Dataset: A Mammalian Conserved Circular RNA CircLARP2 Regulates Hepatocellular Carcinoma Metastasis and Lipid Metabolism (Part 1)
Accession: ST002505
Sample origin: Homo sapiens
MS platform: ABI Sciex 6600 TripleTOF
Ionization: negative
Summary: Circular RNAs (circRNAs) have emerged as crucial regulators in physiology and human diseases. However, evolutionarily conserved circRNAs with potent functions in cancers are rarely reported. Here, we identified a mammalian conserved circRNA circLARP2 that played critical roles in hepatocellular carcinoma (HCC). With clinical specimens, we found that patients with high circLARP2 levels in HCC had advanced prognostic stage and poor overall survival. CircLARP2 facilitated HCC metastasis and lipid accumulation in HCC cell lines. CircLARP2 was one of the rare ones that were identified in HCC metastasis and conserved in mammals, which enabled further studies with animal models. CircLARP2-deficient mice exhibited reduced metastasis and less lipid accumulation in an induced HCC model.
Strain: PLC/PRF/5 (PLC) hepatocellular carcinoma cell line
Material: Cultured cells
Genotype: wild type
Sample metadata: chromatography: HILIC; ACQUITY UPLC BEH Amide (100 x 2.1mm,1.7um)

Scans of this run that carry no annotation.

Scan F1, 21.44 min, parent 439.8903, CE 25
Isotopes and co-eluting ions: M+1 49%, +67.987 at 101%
strong (>30%): 235.9268
medium (5-30%): 103.9188 112.9849 347.1949

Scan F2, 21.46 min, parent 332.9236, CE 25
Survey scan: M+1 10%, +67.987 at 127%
strong (>30%): 112.9850
medium (5-30%): 180.9725

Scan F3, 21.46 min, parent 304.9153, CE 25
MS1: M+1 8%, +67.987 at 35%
strong (>30%): 174.9560
medium (5-30%): 146.9609

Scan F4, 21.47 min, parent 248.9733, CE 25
strong (>30%): 112.9849 248.9740
weak (<5%): 180.9118

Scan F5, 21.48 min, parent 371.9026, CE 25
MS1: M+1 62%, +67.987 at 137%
strong (>30%): 235.9270
medium (5-30%): 79.7150 94.7615 103.1751 103.9197

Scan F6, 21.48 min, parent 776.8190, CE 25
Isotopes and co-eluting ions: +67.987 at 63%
strong (>30%): 112.9850 164.9268 174.9563 242.9435 284.9328 352.9200 368.8925 436.8871
medium (5-30%): 86.8820 102.9560 190.1507 232.9151 300.9048

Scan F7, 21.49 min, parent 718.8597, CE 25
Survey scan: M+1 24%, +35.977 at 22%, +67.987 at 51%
strong (>30%): 174.9558 242.9439 310.9324
medium (5-30%): 102.9563 112.9850 129.9747 158.9778 215.8927 226.9660 248.9625 378.9203
weak (<5%): 145.9729 304.7390 446.9112

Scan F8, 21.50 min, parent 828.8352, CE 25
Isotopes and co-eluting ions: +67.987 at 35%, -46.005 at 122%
strong (>30%): 112.9846 284.9328 352.9196 420.9065
medium (5-30%): 129.9752 174.9567 215.0758 215.0955 216.9442 219.9167 379.8300 379.8921 780.1844

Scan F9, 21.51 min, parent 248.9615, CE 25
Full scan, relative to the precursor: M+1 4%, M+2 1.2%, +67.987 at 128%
strong (>30%): 112.9849
medium (5-30%): 180.9118

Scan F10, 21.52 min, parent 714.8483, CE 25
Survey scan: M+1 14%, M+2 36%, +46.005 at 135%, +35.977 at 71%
strong (>30%): 102.9559 112.9848 180.9732 238.9315 248.9615 290.9490 306.9212
medium (5-30%): 170.9431 222.9623 291.7229 358.9357 374.8504 374.9094

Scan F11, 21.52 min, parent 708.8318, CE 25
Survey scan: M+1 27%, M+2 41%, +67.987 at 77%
strong (>30%): 112.9849 232.9158 284.9332 300.9045 352.9206 368.8949
medium (5-30%): 102.9559 108.8488 164.9278 174.9557 216.9440 242.9433 310.9315 347.1529 420.9051

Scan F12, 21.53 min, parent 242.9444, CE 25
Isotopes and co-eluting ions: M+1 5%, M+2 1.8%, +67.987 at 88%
strong (>30%): 174.9559
medium (5-30%): 146.9608

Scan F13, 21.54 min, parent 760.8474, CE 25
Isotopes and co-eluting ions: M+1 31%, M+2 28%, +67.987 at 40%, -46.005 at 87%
strong (>30%): 112.9850 284.9323 301.9274 352.9211
medium (5-30%): 102.9562 106.9931 159.8216 216.9434 265.7386 328.3741 401.2445 420.9091 487.1094 488.9039

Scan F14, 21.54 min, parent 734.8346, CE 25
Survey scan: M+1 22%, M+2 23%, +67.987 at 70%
strong (>30%): 112.9846 174.9560 242.9437 258.9351 310.9326 326.9194 378.9203 394.9067 462.8922
medium (5-30%): 78.9723 102.9560 326.6926 418.7768 530.8816 569.8736

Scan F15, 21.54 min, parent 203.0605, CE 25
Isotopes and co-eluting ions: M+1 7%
strong (>30%): 161.0130
medium (5-30%): 118.9657 203.0605
weak (<5%): 114.9376 156.9987 158.9969 160.8918

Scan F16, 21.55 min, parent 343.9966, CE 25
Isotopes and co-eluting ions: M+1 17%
strong (>30%): 300.0054 343.9966
medium (5-30%): 103.9194 104.9270 227.9842 256.0161 301.9056
weak (<5%): 187.1030 222.2771 245.9971

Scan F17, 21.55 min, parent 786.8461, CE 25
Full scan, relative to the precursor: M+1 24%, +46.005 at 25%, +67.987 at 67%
strong (>30%): 112.9848 174.9560 242.9441 310.9340 378.9218
medium (5-30%): 131.9330 226.9662 254.8886 304.9121 378.8651 446.8472 514.8262 669.9515

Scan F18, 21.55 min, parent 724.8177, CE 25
strong (>30%): 112.9851 180.9729 248.9604 316.9494 384.8775
medium (5-30%): 122.0471 174.9562 215.2416 242.9437 248.9021 296.1256 316.8890 330.1834 384.9344 452.8642

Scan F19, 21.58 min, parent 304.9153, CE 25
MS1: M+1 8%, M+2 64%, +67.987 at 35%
strong (>30%): 174.9560
medium (5-30%): 146.9609
weak (<5%): 304.9143

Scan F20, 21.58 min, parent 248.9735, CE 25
strong (>30%): 112.9849 248.9740
medium (5-30%): 180.9120

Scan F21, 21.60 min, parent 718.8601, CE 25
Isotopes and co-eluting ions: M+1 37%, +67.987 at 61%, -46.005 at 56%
strong (>30%): 112.9854 174.9557 242.9443 310.9331
medium (5-30%): 102.9558 141.1719 180.9723 205.0565 207.1042 214.7633 226.9633 304.9178 378.8643 378.9205 446.8482

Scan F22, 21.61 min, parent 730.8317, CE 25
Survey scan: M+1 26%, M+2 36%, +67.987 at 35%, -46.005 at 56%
strong (>30%): 102.9563 112.9850 213.9842 254.9193 322.9062 390.8950
medium (5-30%): 174.9565 228.2680 301.9423 322.9430 442.8349 458.8183 458.8851 723.0092

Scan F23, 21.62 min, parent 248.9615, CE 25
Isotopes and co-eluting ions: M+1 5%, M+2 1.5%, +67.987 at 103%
strong (>30%): 112.9849
medium (5-30%): 180.9119

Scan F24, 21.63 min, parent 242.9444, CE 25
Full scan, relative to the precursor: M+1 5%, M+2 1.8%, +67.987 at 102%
strong (>30%): 174.9559
medium (5-30%): 146.9608

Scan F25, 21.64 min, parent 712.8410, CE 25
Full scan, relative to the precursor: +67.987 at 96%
strong (>30%): 112.9849 304.9155
medium (5-30%): 89.9308 102.9558 174.9556 202.0414 288.9371 332.1170 346.7515 360.8429 372.9033 440.8947

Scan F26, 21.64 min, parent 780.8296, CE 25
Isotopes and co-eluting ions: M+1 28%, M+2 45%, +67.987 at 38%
strong (>30%): 112.9850 304.9146 372.9063
medium (5-30%): 85.9889 174.9574 233.0363 239.7463 242.9440 440.8947 508.8278

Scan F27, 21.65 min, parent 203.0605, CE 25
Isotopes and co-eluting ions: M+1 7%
strong (>30%): 161.0130
medium (5-30%): 114.9378 118.9656 156.9988 158.9971 203.0603

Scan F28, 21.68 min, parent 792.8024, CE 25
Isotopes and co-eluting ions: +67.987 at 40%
strong (>30%): 112.9848 216.2466 316.8903 384.8785 452.8638 520.8527
medium (5-30%): 248.9628 439.0147 464.0109 508.4601 594.6822 718.7787

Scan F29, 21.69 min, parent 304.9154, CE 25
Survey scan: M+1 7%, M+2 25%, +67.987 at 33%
strong (>30%): 174.9559
medium (5-30%): 146.9608
weak (<5%): 304.9143

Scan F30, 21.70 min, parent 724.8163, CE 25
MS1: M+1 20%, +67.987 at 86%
strong (>30%): 112.9849 214.9472 248.9610 316.8890 384.8757 452.8647
medium (5-30%): 82.9473 102.9559 174.9554 316.9495 318.3476 558.1171 681.5858

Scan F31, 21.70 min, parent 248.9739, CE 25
strong (>30%): 112.9850 180.9119 248.9741
weak (<5%): 198.9228

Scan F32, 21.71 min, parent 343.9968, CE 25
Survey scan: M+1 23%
strong (>30%): 300.0059 343.9964
medium (5-30%): 99.0890 103.9200 166.1951 191.9457 256.0156 290.0612

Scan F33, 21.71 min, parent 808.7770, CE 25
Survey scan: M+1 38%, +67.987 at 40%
strong (>30%): 112.9852 384.8773
medium (5-30%): 298.1703 452.8720 497.5599 591.6723 644.7598

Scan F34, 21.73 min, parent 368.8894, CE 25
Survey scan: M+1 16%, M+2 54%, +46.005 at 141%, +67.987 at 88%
strong (>30%): 164.9269 174.9559 232.9203
medium (5-30%): 136.9327 214.7544 214.7747 300.8455 300.9102
weak (<5%): 142.8783 242.0048 285.7776

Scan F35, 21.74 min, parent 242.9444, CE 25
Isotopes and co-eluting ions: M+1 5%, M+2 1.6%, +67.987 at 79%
strong (>30%): 174.9559
medium (5-30%): 146.9608

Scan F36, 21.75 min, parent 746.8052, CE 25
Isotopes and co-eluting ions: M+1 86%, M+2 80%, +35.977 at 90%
strong (>30%): 102.9564 112.9854 322.9061 406.8672 474.8598
medium (5-30%): 508.0287 513.9134 542.7930 575.6152

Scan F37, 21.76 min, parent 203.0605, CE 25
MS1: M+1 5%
strong (>30%): 161.0130
medium (5-30%): 118.9658 156.9989 203.0604
weak (<5%): 114.9383 115.9205 158.9980

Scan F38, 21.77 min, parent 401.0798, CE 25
strong (>30%): 112.9850 248.9013 313.1001 331.1096 357.0902
medium (5-30%): 113.1262 180.9748 264.8788 264.9384 307.0249 333.0047 401.0808

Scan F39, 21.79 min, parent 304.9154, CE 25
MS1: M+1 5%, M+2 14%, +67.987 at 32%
strong (>30%): 174.9559
medium (5-30%): 146.9608
weak (<5%): 304.9144

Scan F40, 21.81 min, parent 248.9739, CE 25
strong (>30%): 112.9850 180.9118 248.9740
medium (5-30%): 198.9226
